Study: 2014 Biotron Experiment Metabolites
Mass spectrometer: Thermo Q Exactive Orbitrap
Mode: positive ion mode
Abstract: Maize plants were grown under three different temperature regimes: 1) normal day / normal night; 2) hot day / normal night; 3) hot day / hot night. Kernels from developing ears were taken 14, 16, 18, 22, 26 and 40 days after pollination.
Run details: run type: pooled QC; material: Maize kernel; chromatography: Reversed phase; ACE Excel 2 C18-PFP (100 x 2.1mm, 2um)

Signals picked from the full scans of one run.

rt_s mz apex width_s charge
701 169.159 5.8e4 12 -
701 122.512 4.7e4 6 -
701 311.252 4.5e4 10 -
702 90.507 8.9e4 2 -
703 262.179 3.5e5 4 1
703 83.081 9.3e4 3 -
703 90.507 7.8e4 2 -
703 99.015 5.8e4 10 -
703 122.583 5.0e4 3 -
703 83.053 7.0e4 8 -
703 272.223 6.9e4 4 -
704 240.196 1.8e5 4 1
704 127.112 3.9e5 6 1
704 109.102 2.5e5 6 -
704 94.546 1.5e5 13 -
705 102.007 1.2e5 3 -
705 83.041 9.1e4 3 -
705 122.512 4.6e4 3 -
705 102.061 1.0e5 1 -
705 137.133 7.1e4 4 -
706 83.059 9.9e4 5 -
706 83.081 9.1e4 2 -
706 354.234 5.8e4 5 -
706 89.507 3.9e5 3 -
706 295.227 1.1e5 6 -
706 255.159 6.2e4 4 -
707 353.231 2.9e5 5 -
707 205.615 1.4e5 5 2
707 313.237 1.1e5 6 1
707 331.249 5.4e5 5 1
707 226.128 7.1e4 7 -
709 102.046 1.2e5 4 -
709 102.007 1.2e5 5 -
709 112.520 6.3e4 4 -
709 122.512 4.7e4 5 -
709 122.562 4.5e4 4 -
709 225.149 4.3e4 5 -
709 321.204 1.0e5 9 1
709 73.532 6.3e4 7 -
710 267.196 5.0e4 6 -
711 110.522 4.4e5 5 -
711 89.507 4.2e5 4 -
711 94.547 1.4e5 16 -
711 102.061 1.2e5 3 -
711 307.188 8.0e4 5 -
711 82.023 1.5e5 15 -
712 110.522 4.4e5 3 -
712 90.507 1.0e5 11 -
713 131.534 6.2e5 492 -
713 122.512 4.7e4 4 -
713 206.131 4.7e4 3 -
714 111.056 1.1e5 12 -
714 217.105 4.6e4 10 -
714 158.965 1.4e5 212 -
714 176.140 1.0e5 263 -
714 126.078 6.6e4 13 -
714 213.149 4.9e4 4 -
714 112.520 4.8e4 4 -
714 99.014 4.3e4 4 -
714 83.070 8.5e4 4 -
715 110.522 4.3e5 1 -
715 89.507 3.8e5 5 -
715 83.053 1.2e5 6 -
716 305.209 1.3e5 29 1
716 309.131 1.4e5 4 1
716 304.176 4.9e4 4 -
717 132.036 6.6e4 12 -
717 122.544 4.8e4 3 -
717 122.562 4.6e4 4 -
717 110.522 4.1e5 2 -
717 83.081 1.0e5 5 -
717 90.507 7.6e4 7 -
718 94.547 1.5e5 14 -
718 82.023 1.4e5 31 -
718 279.648 9.7e4 29 -
719 350.230 1.6e5 7 -
719 70.013 1.0e5 19 -
719 112.520 4.8e4 12 -
720 521.344 1.1e5 53 -
720 102.062 9.9e4 5 -
720 274.275 2.1e5 6 1
720 89.507 3.5e5 2 -
721 188.062 8.5e4 4 -
721 83.041 1.0e5 6 -
721 269.211 1.0e5 6 -
721 122.544 6.0e4 2 -
721 265.105 1.4e5 4 -
721 102.008 1.1e5 6 -
721 111.067 9.9e4 19 -
721 113.060 7.5e4 13 -
721 214.090 6.3e4 5 -
722 83.081 8.7e4 2 -
722 122.512 5.3e4 5 -
722 102.061 1.0e5 2 -
722 102.046 9.6e4 4 -
722 542.323 5.4e4 57 -
722 133.530 4.8e4 7 -
722 171.102 7.9e4 5 -
723 99.014 4.6e4 2 -
723 230.248 9.4e4 6 -
723 153.091 6.8e4 6 -
724 520.341 3.1e5 56 -
724 83.041 1.0e5 3 -
724 102.007 1.1e5 3 -
724 110.522 4.2e5 6 -
724 89.507 3.6e5 4 -
725 94.546 1.4e5 5 -
725 83.081 1.0e5 4 -
725 102.061 9.5e4 3 -
726 316.285 4.7e5 4 1
726 298.274 1.5e5 4 1
726 83.059 8.3e4 2 -
726 157.122 5.5e4 8 -
726 280.264 4.6e4 5 -
726 354.241 4.5e4 4 -
726 123.055 4.2e4 5 -
726 91.505 4.2e4 29 -
726 218.646 6.2e4 3 -
727 122.544 5.0e4 2 -
727 102.007 1.0e5 5 -
728 123.054 4.2e4 11 -
729 110.522 4.1e5 4 -
729 89.507 3.6e5 10 -
730 111.541 5.1e5 55 -
730 94.547 1.2e5 5 -
730 478.293 6.8e4 25 -
730 367.332 4.7e4 3 -
730 110.522 4.1e5 2 -
730 409.162 1.2e5 4 1
730 132.035 6.6e4 11 -
730 122.544 5.4e4 3 -
730 310.238 4.9e4 7 -
730 425.137 4.8e4 4 -
731 172.170 1.4e5 4 -
731 362.266 4.6e4 6 -
731 122.562 4.4e4 6 -
731 112.520 4.6e4 5 -
732 73.532 6.6e4 35 -
732 295.227 1.9e5 14 -
732 94.547 1.1e5 6 -
732 308.220 5.0e4 5 -
732 110.522 3.8e5 2 -
733 277.180 2.6e5 4 1
733 262.144 1.1e5 4 -
733 83.081 9.9e4 2 -
734 83.042 9.3e4 2 -
734 319.188 5.3e4 9 -
734 209.154 8.2e4 10 -
734 132.036 6.2e4 11 -
734 112.520 5.0e4 2 -
735 123.055 4.3e4 10 -
735 111.067 1.0e5 21 -
735 83.041 9.9e4 2 -
735 83.053 9.7e4 3 -
736 338.267 4.7e5 5 1
736 316.285 3.0e5 5 1
736 298.274 5.6e4 7 -
736 269.211 1.4e5 7 -
736 83.081 1.1e5 2 -
736 83.053 1.1e5 2 -
736 103.038 7.3e4 5 -
737 333.167 1.1e5 4 1
737 211.170 4.4e4 7 -
737 94.546 1.1e5 8 -
737 311.185 6.0e5 4 1
738 276.193 1.7e5 5 1
738 216.097 9.1e4 4 2
738 89.507 3.4e5 5 -
738 254.212 1.3e5 4 1
738 83.041 1.1e5 3 -
738 83.053 1.0e5 3 -
739 83.081 8.4e4 4 -
740 110.522 3.6e5 6 -
740 337.236 1.8e5 9 1
740 123.551 5.7e4 2 -
741 90.507 8.0e4 11 -
741 112.520 5.4e4 2 -
741 272.259 4.5e4 4 -
741 285.204 7.7e4 4 -
742 110.522 3.4e5 3 -
742 336.251 2.0e5 4 1
742 244.264 6.6e4 15 -
742 314.269 5.9e4 5 -
742 227.201 4.2e4 5 -
742 123.551 5.3e4 3 -
742 296.259 4.2e4 5 -
742 280.248 4.2e4 3 -
743 288.290 5.3e4 18 -
743 94.547 1.0e5 8 -
744 83.081 1.0e5 4 -
744 83.053 1.1e5 6 -
744 279.232 5.0e4 6 -
745 83.042 1.1e5 2 -
745 89.507 3.3e5 7 -
746 206.097 1.9e5 10 1
746 313.237 5.9e4 9 -
746 83.041 1.1e5 2 -
746 83.077 5.0e4 15 -
746 83.081 1.1e5 4 -
747 102.061 7.9e4 8 -
747 111.538 6.2e4 4 -
747 376.202 4.9e4 20 -
748 83.042 1.1e5 2 -
748 123.551 4.9e4 5 -
748 82.023 9.1e4 3 -
748 200.238 5.4e4 12 -
748 110.522 3.7e5 7 -
748 94.547 1.0e5 9 -
748 329.006 5.4e4 6 -
749 171.138 1.3e5 11 -
749 102.061 7.9e4 2 -
750 183.175 5.0e4 8 -
750 111.117 2.1e5 4 1
750 189.607 1.7e5 4 2
750 94.547 1.1e5 3 -
750 170.154 8.9e4 4 -
750 217.180 7.1e4 4 -
750 327.008 4.9e4 5 -
751 269.211 1.7e5 4 -
751 199.170 1.3e5 7 -
751 297.242 1.0e5 16 -
751 102.007 8.0e4 3 -
751 101.045 4.4e4 3 -
752 149.024 6.4e4 5 -
752 331.224 6.1e4 29 -
752 223.097 2.8e5 5 1
752 132.035 6.0e4 26 -
752 192.565 4.3e4 5 -
752 177.055 3.0e5 4 1
753 89.507 3.1e5 2 -
753 337.254 4.4e4 5 -
753 90.507 7.1e4 4 -
754 359.241 4.7e5 5 1
754 368.301 4.5e4 4 -
754 336.251 2.2e5 9 -
754 163.133 1.1e5 6 -
754 103.076 9.8e4 6 -
754 314.269 9.1e4 6 -
754 382.316 5.3e4 5 -
755 102.062 7.1e4 5 -
756 83.081 1.0e5 5 -
756 83.052 7.9e4 4 -
756 83.075 4.5e4 5 -
757 82.023 8.4e4 4 -
757 111.537 4.8e4 11 -
757 294.940 4.5e4 101 -
757 111.056 1.2e5 37 -
758 288.253 3.4e5 4 1
758 310.235 1.5e5 4 -
758 329.232 8.2e4 6 -
758 83.041 1.2e5 4 -
759 123.551 4.9e4 8 -
760 110.522 3.4e5 4 -
760 347.170 7.1e4 4 -
760 83.045 5.9e4 10 -
760 83.058 4.4e4 4 -
760 83.053 1.1e5 2 -
760 94.547 7.1e4 2 -
760 111.538 5.7e4 15 -
760 181.118 8.6e4 5 -
761 89.507 2.8e5 14 -
761 100.051 5.2e4 31 -
761 94.546 1.1e5 40 -
762 189.607 1.2e5 5 -
762 193.123 1.0e5 7 -
762 278.209 4.6e4 10 -
763 217.180 3.1e5 4 1
763 82.023 7.7e4 9 -
763 190.109 6.1e4 3 -
763 111.117 5.2e5 4 1
763 371.327 5.5e4 8 -
763 406.293 4.4e4 12 -
764 209.154 8.2e4 5 -
764 90.507 7.2e4 31 -
764 169.094 4.5e4 4 -
764 179.107 1.6e5 4 -
765 334.235 5.2e5 5 1
765 370.306 7.2e4 5 -
765 315.214 7.3e4 4 -
765 268.227 5.0e4 5 -
765 312.254 1.9e5 5 1
765 94.547 7.3e4 8 -
765 256.227 6.5e4 12 -
766 310.259 1.9e5 4 -
766 217.105 5.2e4 9 -
766 308.220 4.4e4 6 -
767 298.274 6.3e4 12 -
767 123.056 5.5e4 42 -
767 83.045 5.3e4 6 -
768 223.169 1.0e5 14 -
768 83.081 1.3e5 2 -
768 101.098 4.7e4 17 -
768 82.023 8.6e4 4 -
770 311.126 6.0e4 5 -
770 102.007 5.9e4 10 -
771 198.185 1.5e5 6 1
771 332.220 1.5e5 7 -
771 366.298 8.7e4 5 -
771 214.253 7.3e4 22 -
771 290.209 4.6e4 4 -
771 111.538 4.4e4 18 -
771 89.507 2.6e5 2 -
771 344.316 5.7e4 4 -
772 244.227 1.9e5 5 -
772 237.226 1.3e5 5 -
772 241.178 5.7e5 4 1
772 250.238 4.3e4 4 -
772 89.507 2.3e5 1 -
772 228.612 6.1e4 4 -
773 208.099 2.3e5 4 2
773 339.154 6.1e4 4 -
773 111.538 4.9e4 19 -
773 264.253 4.6e4 5 -
773 230.248 1.5e5 19 -
773 82.023 5.6e4 7 -
774 281.248 1.6e5 4 1
774 299.259 2.1e5 5 1
774 219.138 1.4e5 4 2
774 186.186 9.2e4 7 -
774 83.081 1.2e5 6 -
774 269.211 8.9e4 6 -
774 317.269 5.4e4 6 -
774 145.076 4.6e4 10 -
775 126.078 8.2e4 61 -
775 85.040 4.3e4 26 -
776 83.077 6.1e4 6 -
776 336.251 3.1e5 5 -
776 110.522 3.0e5 5 -
776 75.064 9.6e4 197 -
776 219.175 6.0e4 5 -
776 296.258 5.6e4 5 -
777 312.254 1.2e5 6 -
777 112.520 4.8e4 3 -
777 334.235 4.1e5 6 1
777 314.269 1.6e5 6 1
777 83.081 1.3e5 2 -
777 89.507 2.3e5 6 -
777 83.053 1.6e5 3 -
778 337.254 6.0e4 5 -
779 320.256 1.3e5 8 -
779 389.266 4.4e4 13 -
779 96.045 7.3e4 356 -
779 89.507 2.3e5 5 -
779 271.146 6.3e4 23 -
779 478.293 5.3e4 5 -
781 83.041 1.4e5 6 -
781 102.007 5.4e4 6 -
781 251.164 4.7e4 5 -
782 110.522 2.8e5 12 -
782 102.055 1.0e5 173 -
782 366.299 5.2e4 4 -
783 82.023 4.9e4 4 -
783 83.081 1.3e5 2 -
783 522.356 7.1e4 39 -
783 413.279 9.6e4 95 -
783 231.159 8.4e4 4 -
784 83.041 1.4e5 5 -
784 219.138 1.3e5 4 2
785 112.520 6.1e4 1 -
785 171.102 5.3e4 6 -
785 299.258 3.5e5 5 1
785 89.507 2.2e5 2 -
785 335.219 1.9e5 5 1
785 281.248 1.3e5 4 1
785 317.269 9.2e4 5 1
785 132.035 6.6e4 21 -
785 105.045 4.5e4 3 -
785 234.162 5.1e4 5 -
786 83.042 1.2e5 2 -
786 83.077 5.7e4 2 -
786 390.298 6.2e4 9 -
786 89.507 2.1e5 2 -
786 205.159 5.9e4 33 -
788 215.164 4.5e4 4 -
788 249.221 5.1e4 5 -
789 250.118 6.1e5 4 1
789 258.243 6.0e4 5 -
789 89.507 2.2e5 4 -
790 297.242 7.5e4 8 -
790 259.190 6.9e4 3 -
791 333.204 6.0e4 18 -
791 83.078 6.0e4 1 -
791 520.340 1.0e5 4 -
791 310.238 6.4e4 9 -
791 332.219 9.6e4 10 -
792 83.041 1.5e5 10 -
792 102.007 4.2e4 11 -
792 82.023 5.4e4 7 -
793 295.227 2.0e5 12 -
793 315.253 6.7e4 5 -
793 89.507 2.1e5 6 -
793 179.107 4.2e4 7 -
794 197.190 7.0e4 11 -
794 110.522 2.5e5 21 -
794 83.081 1.3e5 3 -
794 83.077 6.0e4 3 -
794 209.154 2.1e5 4 1
794 194.581 4.6e4 5 -
794 82.023 4.5e4 2 -
795 83.053 1.5e5 3 -
